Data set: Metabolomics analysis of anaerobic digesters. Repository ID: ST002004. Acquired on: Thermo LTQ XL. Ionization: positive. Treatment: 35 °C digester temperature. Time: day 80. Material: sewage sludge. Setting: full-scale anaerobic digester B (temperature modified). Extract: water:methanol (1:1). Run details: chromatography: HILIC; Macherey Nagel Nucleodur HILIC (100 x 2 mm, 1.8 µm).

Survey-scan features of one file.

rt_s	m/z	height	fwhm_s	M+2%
577	325.072	5.0e4	7	-
577	219.134	3.0e4	24	-
577	364.284	1.6e4	13	-
577	262.981	1.1e4	46	-
577	77.071	1.0e4	25	-
577	198.950	1.0e4	19	-
577	382.029	9.4e3	16	-
577	719.911	9.4e3	10	-
578	117.113	1.6e4	13	-
578	309.095	1.3e4	8	-
578	223.074	1.2e4	29	-
578	284.085	1.1e4	20	-
579	199.039	3.5e4	73	-
579	479.276	3.1e4	32	-
579	145.108	1.5e4	11	-
579	346.163	1.0e4	33	-
580	294.929	2.7e4	45	-
580	260.044	2.3e4	55	-
580	435.250	1.9e4	38	-
580	288.117	1.8e4	21	-
580	611.355	1.4e4	62	-
580	274.176	1.4e4	7	-
580	241.049	1.3e4	29	-
580	256.973	3.4e4	39	-
580	278.955	2.9e4	46	-
580	546.399	1.4e4	23	-
580	315.031	1.1e4	24	-
580	709.947	9.0e3	12	-
581	88.075	9.5e4	76	-
581	105.042	1.6e4	10	-
581	398.002	1.2e4	28	-
581	467.188	1.1e4	9	-
581	406.202	1.0e4	28	-
582	165.109	1.0e5	8	-
582	289.112	1.4e4	20	-
582	286.097	1.3e4	6	-
582	114.091	1.2e4	21	-
582	324.061	1.1e4	12	-
582	193.142	8.6e3	16	-
583	203.139	5.9e4	12	-
583	212.087	2.1e4	35	-
583	364.091	1.5e4	36	-
584	104.992	4.0e4	26	-
584	218.943	2.0e4	38	-
584	311.096	8.7e3	12	-
585	326.067	3.8e4	15	-
585	309.098	1.9e4	8	-
585	104.107	1.4e4	22	-
585	122.964	1.3e4	14	-
586	60.044	4.0e5	13	-
587	286.121	2.9e4	30	-
587	523.302	2.8e4	81	-
587	567.328	2.2e4	28	-
587	288.117	2.0e4	6	-
587	314.047	9.9e3	6	-
587	166.113	8.8e3	12	-
588	260.160	1.7e4	22	-
589	192.141	7.2e4	64	-
590	507.328	1.4e4	37	-
590	306.264	1.3e4	16	-
590	158.986	1.3e4	18	-
590	83.060	9.1e3	7	-
591	308.095	2.6e5	32	-
591	305.047	1.2e5	15	-
591	370.014	3.3e4	15	-
591	151.096	8.2e3	5	-
591	286.254	8.1e3	16	-
592	332.058	2.7e5	15	8
592	165.109	1.1e5	8	-
592	349.084	3.1e4	15	-
592	299.036	1.5e4	13	-
592	354.040	1.2e4	15	-
592	391.284	1.1e4	55	-
592	164.079	9.4e3	11	-
593	123.091	2.0e5	18	-
593	322.073	7.4e4	14	-
593	316.063	3.4e4	12	-
593	104.992	3.2e4	10	-
593	343.003	2.3e4	12	-
593	274.274	1.6e4	13	-
593	419.276	1.2e4	23	-
593	524.305	1.1e4	17	-
593	480.280	8.7e3	6	-
594	176.139	4.2e5	9	-
594	268.099	3.9e4	11	-
594	114.091	1.3e4	25	-
594	150.094	1.2e4	21	-
594	72.080	9.4e3	16	-
594	411.321	8.0e3	7	-
595	130.159	5.1e4	52	-
595	156.042	1.3e4	8	-
595	508.325	1.0e4	19	-
595	266.157	9.6e3	7	-
596	326.067	4.8e4	14	-
596	306.050	1.2e4	12	-
596	246.145	1.0e4	9	-
596	202.969	9.9e3	18	-
596	222.152	9.3e3	7	-
596	198.950	8.6e3	7	-
596	60.044	3.6e5	6	-
